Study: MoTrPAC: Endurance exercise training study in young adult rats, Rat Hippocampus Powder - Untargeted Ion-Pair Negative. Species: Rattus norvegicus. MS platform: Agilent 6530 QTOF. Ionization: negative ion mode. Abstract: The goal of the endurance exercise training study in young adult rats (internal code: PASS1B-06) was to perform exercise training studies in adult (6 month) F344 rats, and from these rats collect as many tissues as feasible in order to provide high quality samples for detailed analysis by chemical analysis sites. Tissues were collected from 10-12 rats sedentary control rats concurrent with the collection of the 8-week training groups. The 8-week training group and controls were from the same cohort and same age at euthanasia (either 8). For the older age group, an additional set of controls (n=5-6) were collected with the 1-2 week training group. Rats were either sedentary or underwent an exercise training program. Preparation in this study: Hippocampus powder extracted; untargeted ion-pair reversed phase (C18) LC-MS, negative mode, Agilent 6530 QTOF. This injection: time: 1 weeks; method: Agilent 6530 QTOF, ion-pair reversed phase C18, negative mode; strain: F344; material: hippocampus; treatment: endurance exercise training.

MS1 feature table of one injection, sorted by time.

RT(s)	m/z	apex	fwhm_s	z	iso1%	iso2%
133	530.185	1.2e3	6	-	-	-
135	534.088	1.5e3	8	-	-	-
136	556.973	1.4e3	6	-	-	-
136	638.977	1.2e3	8	-	-	-
137	610.071	1.4e3	9	-	-	-
137	458.103	1.4e3	12	-	-	-
137	152.030	1.1e3	15	-	-	-
138	424.137	2.3e3	8	-	-	-
139	535.108	1.2e3	10	-	-	-
139	215.064	1.1e3	9	-	-	-
139	687.156	1.1e3	16	-	-	-
140	441.153	2.9e3	15	-	-	-
140	212.091	2.2e3	10	-	-	-
140	612.202	1.9e3	9	-	-	-
140	694.206	1.4e3	10	-	-	-
140	377.121	1.3e3	11	-	-	-
140	1041.036	1.1e3	8	-	-	-
140	100.934	1.1e3	10	-	-	-
141	130.945	3.8e3	21	-	-	-
141	518.246	3.5e3	8	-	-	-
141	594.230	2.7e3	9	-	-	-
141	529.176	2.4e3	10	-	-	-
141	442.261	2.3e3	6	-	-	-
141	720.265	2.2e3	8	-	-	-
141	600.249	2.1e3	8	-	-	-
141	572.103	1.6e3	9	-	-	-
141	570.138	1.5e3	4	-	-	-
141	417.072	1.5e3	9	-	-	-
141	436.096	1.2e3	9	-	-	-
141	867.319	1.2e3	4	-	-	-
141	718.253	1.2e3	7	-	-	-
141	747.305	1.1e3	5	-	-	-
142	549.215	4.7e3	8	1	33	-
142	430.224	4.6e3	7	-	-	-
142	561.171	4.1e3	8	-	-	-
142	359.150	4.0e3	10	-	-	-
142	558.164	3.5e3	7	-	-	-
142	289.184	3.4e3	7	-	-	-
142	714.247	3.3e3	6	-	-	-
142	555.235	3.2e3	7	-	-	-
142	643.173	3.0e3	9	1	42	43
142	523.156	3.0e3	20	-	-	-
142	487.090	2.9e3	10	-	-	-
142	583.299	2.8e3	6	-	-	-
142	567.191	2.7e3	8	-	-	-
142	130.088	2.6e3	8	-	-	-
142	541.128	2.3e3	10	-	-	-
142	589.320	2.3e3	7	-	-	-
142	649.193	2.1e3	8	-	-	-
142	564.182	1.9e3	7	-	-	-
142	431.079	1.9e3	7	-	-	-
142	671.324	1.8e3	7	-	-	-
142	665.157	1.8e3	12	-	-	-
142	617.113	1.8e3	12	-	-	-
142	565.182	1.7e3	9	1	53	-
142	448.194	1.7e3	7	-	-	-
142	665.302	1.7e3	7	-	-	-
142	707.202	1.7e3	8	-	-	-
142	618.220	1.7e3	8	-	-	-
142	605.159	1.7e3	20	-	-	-
142	524.265	1.5e3	7	-	-	-
142	676.233	1.5e3	11	-	-	-
142	716.246	1.5e3	6	-	-	-
142	676.135	1.4e3	9	-	-	-
142	371.187	1.4e3	8	-	-	-
142	607.291	1.4e3	5	-	-	-
142	855.366	1.4e3	4	-	-	-
142	796.250	1.4e3	8	-	-	-
142	484.161	1.4e3	11	-	-	-
142	536.218	1.4e3	8	-	-	-
142	626.205	1.3e3	9	-	-	-
142	547.149	1.3e3	15	-	-	-
142	576.157	1.3e3	11	-	-	-
142	500.125	1.3e3	16	-	-	-
142	111.020	1.3e3	4	-	-	-
142	114.934	1.2e3	22	-	-	-
142	325.985	1.2e3	11	-	-	-
142	200.056	1.1e3	5	-	-	-
142	470.051	1.1e3	9	-	-	-
142	742.397	1.1e3	4	-	-	-
142	543.123	1.0e3	9	-	-	-
143	512.226	4.3e3	7	-	-	-
143	430.077	3.6e3	11	-	-	-
143	472.125	3.3e3	10	-	-	-
143	402.160	3.1e3	8	-	-	-
143	702.293	2.9e3	7	-	-	-
143	696.274	2.7e3	7	-	-	-
143	447.172	2.6e3	10	-	-	-
143	365.169	2.5e3	8	-	-	-
143	459.127	2.3e3	9	-	-	-
143	530.198	2.1e3	7	-	-	-
143	543.199	1.9e3	10	-	-	-
143	563.168	1.9e3	7	-	-	-
143	662.191	1.8e3	9	-	-	-
143	640.163	1.6e3	7	-	-	-
143	432.072	1.5e3	11	-	-	-
143	611.177	1.4e3	22	-	-	-
143	815.263	1.3e3	7	-	-	-
143	595.337	1.3e3	6	-	-	-
143	412.112	1.2e3	8	-	-	-
143	625.128	1.2e3	6	-	-	-
143	725.178	1.2e3	11	-	-	-
143	827.222	1.2e3	8	-	-	-
143	416.017	1.1e3	11	-	-	-
143	583.156	1.1e3	6	-	-	-
143	776.209	1.1e3	8	-	-	-
144	478.143	3.7e3	12	-	-	-
144	512.079	2.3e3	13	-	-	-
144	588.065	2.0e3	9	-	-	-
144	701.094	1.9e3	11	-	-	-
144	623.132	1.8e3	21	-	-	-
144	288.077	1.3e3	24	-	-	-
144	696.124	1.2e3	10	-	-	-
144	646.179	1.1e3	6	-	-	-
144	744.180	1.0e3	6	-	-	-
144	588.109	1.0e3	6	-	-	-
145	625.201	2.9e3	10	-	-	-
145	647.182	2.3e3	9	1	47	-
145	536.058	2.2e3	9	-	-	-
145	572.099	2.0e3	14	-	-	-
145	534.073	1.9e3	5	-	-	-
145	528.069	1.5e3	23	-	-	-
145	494.103	1.5e3	13	-	-	-
145	546.041	1.4e3	26	-	-	-
145	574.095	1.4e3	13	-	-	-
145	523.057	1.4e3	11	-	-	-
145	306.052	1.1e3	11	-	-	-
145	545.046	1.1e3	11	-	-	-
145	705.126	1.1e3	14	-	-	-
145	674.137	1.1e3	10	-	-	-
145	342.987	1.1e3	13	-	-	-
146	359.003	3.8e3	15	-	-	-
146	554.128	2.8e3	13	-	-	-
146	509.114	2.7e3	7	-	-	-
146	360.999	2.3e3	13	-	-	-
146	576.109	2.1e3	15	-	-	-
146	490.098	2.0e3	11	-	-	-
146	514.075	1.5e3	8	-	-	-
146	569.091	1.5e3	10	-	-	-
146	443.004	1.3e3	7	-	-	-
146	630.026	1.0e3	6	-	-	-
147	631.219	2.8e3	11	-	-	-
147	494.109	1.7e3	13	-	-	-
147	560.145	1.4e3	15	-	-	-
148	423.033	2.3e3	17	-	-	-
148	452.083	2.2e3	27	-	-	-
148	401.051	2.1e3	16	-	-	-
148	441.007	2.0e3	17	-	-	-
148	325.065	1.9e3	11	-	-	-
148	540.043	1.9e3	12	-	-	-
148	470.056	1.5e3	26	-	-	-
148	599.141	1.1e3	11	-	-	-
149	370.081	1.6e3	15	-	-	-
149	628.044	1.6e3	29	-	-	-
149	132.924	1.4e3	23	-	-	-
149	483.053	1.2e3	8	-	-	-
149	134.047	1.1e3	8	-	-	-
150	692.064	1.2e3	5	-	-	-
151	505.036	2.0e3	14	-	-	-
151	552.057	1.5e3	26	-	-	-
151	638.973	1.2e3	13	-	-	-
152	538.992	1.7e3	7	-	-	-
152	1051.944	1.6e3	13	-	-	-
152	474.968	1.3e3	16	-	-	-
153	234.976	1.1e3	14	-	-	-
153	558.965	1.1e3	13	-	-	-
154	463.012	1.6e3	13	-	-	-
154	680.957	1.1e3	6	-	-	-
155	556.970	2.1e3	17	-	-	-
155	1038.934	2.0e3	99	-	-	-
155	576.939	1.2e3	14	-	-	-
156	656.951	1.2e3	15	-	-	-
157	217.003	1.9e3	13	-	-	-
169	983.005	1.4e3	9	-	-	-
169	574.941	1.1e3	18	-	-	-
176	966.000	1.3e3	31	-	-	-
181	129.060	1.2e3	6	-	-	-
186	216.853	2.4e3	12	-	-	-
186	598.958	1.3e3	18	-	-	-
193	158.939	5.0e3	33	-	-	-
194	480.985	1.6e3	26	1	37	-
194	422.997	1.1e3	32	-	-	-
196	516.956	1.4e3	23	-	-	-
196	574.949	1.2e3	9	-	-	-
198	498.983	1.7e3	19	-	-	-
199	529.923	1.2e3	22	-	-	-
199	558.968	1.2e3	20	-	-	-
201	580.985	1.1e3	29	-	-	-
206	134.895	2.1e3	10	-	-	-
210	687.914	1.1e3	10	-	-	-
211	1079.942	1.4e3	14	-	-	-
211	456.995	1.0e3	10	-	-	-
212	425.063	2.1e3	5	-	-	-
213	267.074	3.8e3	4	-	-	-
213	535.154	3.2e3	5	-	-	-
213	443.035	2.3e3	5	-	-	-
213	445.033	1.1e3	3	-	-	-
213	440.027	1.0e3	4	-	-	-
214	436.108	2.2e3	5	-	-	-
214	467.036	1.6e3	3	-	-	-
218	366.999	5.1e3	8	1	27	17
218	349.018	1.5e3	16	-	-	-
219	227.961	4.3e3	17	-	-	-
220	98.025	1.8e3	7	-	-	-
220	247.973	1.5e3	14	-	-	-
222	353.028	1.8e3	33	-	-	-
223	216.962	2.3e3	14	-	-	-
223	165.960	1.3e3	20	-	-	-
224	693.031	1.1e3	17	-	-	-
225	128.036	5.2e3	9	1	10	-
225	133.924	1.7e3	12	-	-	-
225	415.132	1.1e3	8	-	-	-
226	478.099	1.4e3	17	-	-	-
226	202.983	1.3e3	14	-	-	-
227	100.934	3.9e3	18	-	-	-
227	181.977	1.8e3	10	-	-	-
227	346.011	1.1e3	17	1	37	-
228	246.973	4.4e3	17	-	-	-
228	332.050	1.4e3	16	1	31	-
229	500.081	1.1e3	23	-	-	-
230	315.081	2.7e3	25	-	-	-
230	243.977	1.4e3	13	-	-	-
234	522.063	1.1e3	22	-	-	-
235	515.046	2.1e3	21	-	-	-
237	715.011	1.0e3	15	-	-	-
238	678.064	2.1e3	26	-	-	-
238	337.063	1.2e3	15	-	-	-
238	701.049	1.1e3	8	-	-	-
239	706.062	1.0e3	13	-	-	-
240	722.029	1.3e3	13	1	58	28
242	700.046	1.8e3	18	-	-	-
242	516.048	1.4e3	18	-	-	-
242	537.027	1.3e3	13	-	-	-
243	1079.941	1.5e3	17	1	47	-
243	884.046	1.1e3	14	1	80	-
246	429.138	1.6e3	13	-	-	-
248	158.939	2.3e3	8	-	-	-
248	1037.931	2.2e3	18	-	-	-
249	449.153	1.1e3	6	-	-	-
254	636.967	1.6e3	9	1	47	22
255	317.981	1.7e3	9	-	-	-
255	169.955	1.2e3	8	-	-	-
255	472.999	1.2e3	11	-	-	-
255	113.926	1.1e3	8	-	-	-
255	309.032	1.1e3	8	-	-	-
256	132.030	5.1e3	12	-	-	-
256	100.934	3.7e3	11	-	-	-
256	125.966	3.5e3	9	-	-	-
256	88.041	1.7e3	8	-	-	-
256	458.033	1.2e3	8	-	-	-
257	436.053	4.8e3	9	1	31	-
257	117.927	1.1e3	17	-	-	-
258	116.927	4.1e3	8	-	-	-
258	320.988	3.0e3	9	-	-	-
258	622.000	1.8e3	11	1	40	-
259	318.987	1.6e3	11	-	-	-
259	303.015	1.4e3	10	-	-	-
262	643.982	1.1e3	13	-	-	-
265	498.173	2.1e3	12	1	38	-
265	365.136	1.6e3	15	1	31	-
267	216.854	1.3e3	8	-	-	-
276	117.930	1.2e3	23	-	-	-
277	134.895	1.2e3	27	-	-	-
281	199.851	1.2e3	24	-	-	-
285	1079.942	1.8e3	82	-	-	-
289	201.957	1.1e3	14	-	-	-
291	118.925	1.8e3	28	-	-	-
292	529.925	1.4e3	40	-	-	-
295	130.944	2.1e3	34	-	-	-
295	606.038	1.8e3	12	-	-	-
295	511.952	1.2e3	29	-	-	-
296	428.027	4.6e3	12	-	-	-
296	601.040	1.2e3	11	-	-	-
297	975.207	3.0e3	9	1	49	-
297	997.190	1.6e3	10	1	40	-
297	141.017	1.4e3	30	-	-	-
298	569.104	3.6e3	12	1	27	-
298	645.090	1.5e3	13	-	-	-
298	634.153	1.5e3	10	-	-	-
298	159.940	1.2e3	15	-	-	-
299	660.055	1.6e3	13	-	-	-
299	603.042	1.5e3	12	-	-	-
302	234.976	1.2e3	34	-	-	-
303	627.017	1.1e3	20	-	-	-
308	429.951	1.1e3	25	-	-	-
311	217.003	1.6e3	29	-	-	-
314	543.021	1.4e3	12	-	-	-
315	467.035	1.8e3	10	-	-	-
315	557.988	1.3e3	11	-	-	-
315	1051.947	1.3e3	41	-	-	-
315	504.934	1.1e3	7	-	-	-
316	891.114	3.4e3	7	1	42	20
316	913.095	1.4e3	8	-	-	-
317	544.978	2.8e3	11	1	35	-
317	779.122	1.8e3	6	-	-	-
317	560.991	1.1e3	9	-	-	-
319	333.060	2.6e3	8	-	-	-
320	704.098	1.0e3	6	-	-	-
321	1056.035	1.1e3	10	-	-	-
322	687.072	1.4e3	6	-	-	-
322	241.012	1.4e3	6	-	-	-
325	135.030	4.5e3	9	-	-	-
326	201.958	1.3e3	11	-	-	-
328	843.111	2.3e3	5	-	-	-
328	372.964	1.9e3	4	-	-	-
328	431.057	1.8e3	5	-	-	-
328	445.992	1.4e3	6	-	-	-
328	504.934	1.3e3	8	-	-	-
328	719.100	1.1e3	6	-	-	-
329	569.065	2.7e3	6	-	-	-
329	102.976	2.3e3	14	-	-	-
329	599.997	1.7e3	6	-	-	-
332	444.090	1.1e3	8	-	-	-
333	517.974	1.1e3	5	-	-	-
334	593.949	1.0e3	13	-	-	-
335	435.959	3.6e3	8	-	-	-
335	595.936	2.2e3	5	-	-	-
336	628.882	1.2e3	9	-	-	-
337	1094.010	5.0e3	4	-	-	-
337	266.090	4.0e3	8	-	-	-
337	210.044	3.5e3	5	-	-	-
337	142.999	3.4e3	9	-	-	-
337	965.999	3.4e3	5	-	-	-
337	117.019	2.1e3	5	-	-	-
337	59.015	1.5e3	8	-	-	-
337	523.027	1.5e3	5	-	-	-
337	792.936	1.3e3	6	-	-	-
337	401.952	1.2e3	10	-	-	-
337	89.025	1.1e3	7	-	-	-
338	189.004	3.7e3	6	-	-	-
338	596.943	2.6e3	10	1	54	-
338	1096.022	2.4e3	4	-	-	-
338	417.948	2.3e3	8	-	-	-
338	422.927	1.7e3	10	-	-	-
338	347.025	1.6e3	6	-	-	-
338	721.960	1.4e3	9	-	-	-
338	254.990	1.2e3	6	-	-	-
338	496.026	1.2e3	11	-	-	-
338	893.970	1.0e3	5	1	57	-
339	586.097	4.9e3	8	1	59	18
339	326.111	3.2e3	7	1	23	-
339	111.009	1.2e3	10	-	-	-
339	145.015	1.2e3	9	-	-	-
339	1109.301	1.2e3	6	1	66	-
340	99.009	2.5e3	8	-	-	-
340	112.988	2.5e3	8	-	-	-
340	895.977	2.2e3	8	-	-	-
340	115.004	1.1e3	11	-	-	-
341	380.030	3.0e3	10	1	41	-
341	699.047	1.1e3	4	-	-	-
342	645.122	2.0e3	8	-	-	-
342	738.201	1.3e3	9	-	-	-
344	1033.988	2.8e3	6	1	23	-
345	1040.036	3.7e3	13	-	-	-
346	663.130	1.9e3	6	-	-	-
346	471.104	1.2e3	8	-	-	-
346	441.050	1.2e3	5	-	-	-
347	57.036	2.1e3	8	-	-	-
347	681.140	1.3e3	5	-	-	-
348	522.107	4.5e3	4	-	-	-
348	401.058	3.4e3	8	-	-	-
348	419.068	2.8e3	8	-	-	-
348	540.117	2.4e3	4	-	-	-
348	423.039	2.1e3	5	-	-	-
348	592.223	2.0e3	5	-	-	-
348	310.201	1.5e3	3	-	-	-
348	670.114	1.5e3	4	-	-	-
348	405.028	1.3e3	5	-	-	-
348	330.081	1.1e3	4	-	-	-
349	639.186	4.8e3	4	-	-	-
349	102.976	3.7e3	6	-	-	-
349	553.038	2.2e3	4	-	-	-
349	1135.333	1.9e3	7	1	58	36
349	385.062	1.5e3	9	-	-	-
349	367.051	1.4e3	11	-	-	-
351	383.046	2.5e3	8	-	-	-
351	1130.035	2.2e3	8	1	27	-
351	1112.022	2.0e3	8	1	29	-
351	101.025	1.5e3	6	-	-	-
351	564.779	1.4e3	4	-	-	-
351	343.021	1.1e3	4	-	-	-
352	680.045	5.1e3	5	-	-	-
352	639.765	4.7e3	11	-	-	-
352	444.820	3.0e3	4	-	-	-
352	541.790	2.6e3	10	-	-	-
352	504.053	2.4e3	4	-	-	-
352	443.814	1.9e3	4	-	-	-
352	888.631	1.8e3	4	-	-	-
352	1017.970	1.8e3	9	1	45	-
352	242.033	1.2e3	5	-	-	-
352	790.654	1.1e3	4	-	-	-
353	586.854	4.0e3	4	-	-	-
353	618.162	2.8e3	6	1	25	-
353	716.139	2.7e3	5	1	13	-
353	684.831	1.6e3	6	-	-	-
353	635.773	1.6e3	4	-	-	-
353	642.125	1.1e3	4	-	-	-
353	608.835	1.1e3	7	-	-	-
353	392.906	1.1e3	5	-	-	-
354	510.859	2.2e3	7	-	-	-
